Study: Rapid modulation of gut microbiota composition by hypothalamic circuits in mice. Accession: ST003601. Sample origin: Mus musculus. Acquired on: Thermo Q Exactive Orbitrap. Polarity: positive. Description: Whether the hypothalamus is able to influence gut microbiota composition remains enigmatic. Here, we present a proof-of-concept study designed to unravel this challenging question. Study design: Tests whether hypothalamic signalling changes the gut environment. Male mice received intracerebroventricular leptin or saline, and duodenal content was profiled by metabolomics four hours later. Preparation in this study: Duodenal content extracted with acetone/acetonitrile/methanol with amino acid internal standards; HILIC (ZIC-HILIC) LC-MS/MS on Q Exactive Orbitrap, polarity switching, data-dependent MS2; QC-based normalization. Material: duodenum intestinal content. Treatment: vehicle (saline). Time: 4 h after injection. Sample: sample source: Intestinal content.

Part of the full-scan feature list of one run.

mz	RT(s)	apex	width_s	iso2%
105.0423	157	3.8e5	16	-
64.0160	157	3.5e5	16	-
292.1209	157	3.3e5	13	-
420.2446	157	2.7e5	13	-
276.1008	157	2.2e5	20	-
534.3089	157	1.9e5	13	-
303.1546	157	1.8e5	13	-
512.3075	157	1.7e5	13	-
769.4803	157	1.7e5	13	-
255.1335	157	1.7e5	10	-
442.2655	157	1.6e5	29	-
742.5375	157	1.3e5	13	-
786.5273	157	9.6e4	13	-
153.0578	157	8.6e4	16	-
318.1656	157	8.4e4	29	-
150.0341	157	8.0e4	16	-
262.1282	157	7.5e4	10	-
130.0611	157	7.1e4	36	-
397.2413	157	7.0e4	29	-
411.2595	157	6.7e4	29	-
348.1471	157	6.4e4	13	-
225.1483	157	5.6e4	29	-
315.1367	157	5.4e4	20	-
95.0635	157	5.1e4	42	-
240.1438	157	4.9e4	19	-
214.1072	157	4.9e4	32	-
145.1083	157	4.2e4	65	-
210.1124	157	3.7e4	26	-
224.0834	161	1.6e6	16	32
340.2590	161	1.4e6	16	-
189.0868	161	8.2e5	13	-
498.2881	161	5.4e5	23	-
276.1260	161	3.6e5	13	-
226.1435	161	3.1e5	16	-
139.0501	161	3.0e5	13	-
357.2855	161	2.6e5	16	-
327.1005	161	2.5e5	10	-
510.3282	161	1.9e5	26	-
309.0747	161	1.8e5	13	-
114.0549	161	1.8e5	16	-
150.0773	161	1.6e5	13	-
513.2982	161	1.6e5	19	-
173.0849	161	1.4e5	13	-
395.1807	161	1.4e5	10	-
292.0481	161	1.2e5	13	-
360.1758	161	1.0e5	16	-
744.5519	161	9.9e4	16	-
282.0824	161	9.4e4	26	-
507.3090	161	7.5e4	13	-
263.0846	161	7.1e4	10	-
529.3295	161	7.0e4	13	-
168.1230	161	6.5e4	43	-
628.4041	161	6.3e4	13	-
466.3158	164	1.6e6	13	4
152.0540	164	2.5e5	16	-
83.0811	164	1.9e5	16	-
83.0405	164	1.7e5	19	-
448.3048	164	1.3e5	10	-
430.2947	164	1.1e5	16	-
367.1528	164	8.9e4	13	-
438.2687	164	5.1e4	23	-
416.2134	167	1.3e6	13	-
331.2046	167	9.6e5	16	-
433.2403	167	4.8e5	13	-
171.0762	167	2.2e5	16	-
498.3243	167	2.0e5	16	-
746.5690	167	1.9e5	23	-
245.0950	167	1.6e5	13	-
300.1914	167	1.3e5	23	-
526.2645	167	8.9e4	13	-
191.1178	167	7.1e4	16	-
346.1965	167	6.9e4	29	-
184.0603	170	1.1e6	16	-
212.0915	170	5.8e5	16	-
83.0578	170	4.1e5	52	-
189.1233	170	3.6e5	16	-
228.0863	170	3.6e5	13	-
718.5374	170	2.7e5	19	-
201.1232	170	2.6e5	13	-
294.2059	170	2.5e5	13	-
627.3675	170	2.0e5	13	-
518.2816	170	1.8e5	13	-
175.1074	170	1.8e5	16	-
659.3390	170	1.7e5	13	-
316.1862	170	1.6e5	20	-
199.1076	170	1.6e5	16	-
273.1440	170	1.3e5	16	-
171.1126	170	1.2e5	19	-
282.1193	170	1.1e5	13	-
166.0499	170	9.2e4	16	-
615.4546	170	7.0e4	13	-
181.0970	170	5.4e4	20	-
72.0444	170	4.7e4	20	-
239.1388	170	4.1e4	32	-
87.0552	170	3.5e4	26	-
325.2116	174	1.1e6	13	-
145.0317	174	8.5e5	13	-
74.0964	174	8.4e5	23	-
326.1341	174	8.1e5	13	-
102.0913	174	7.6e5	115	-
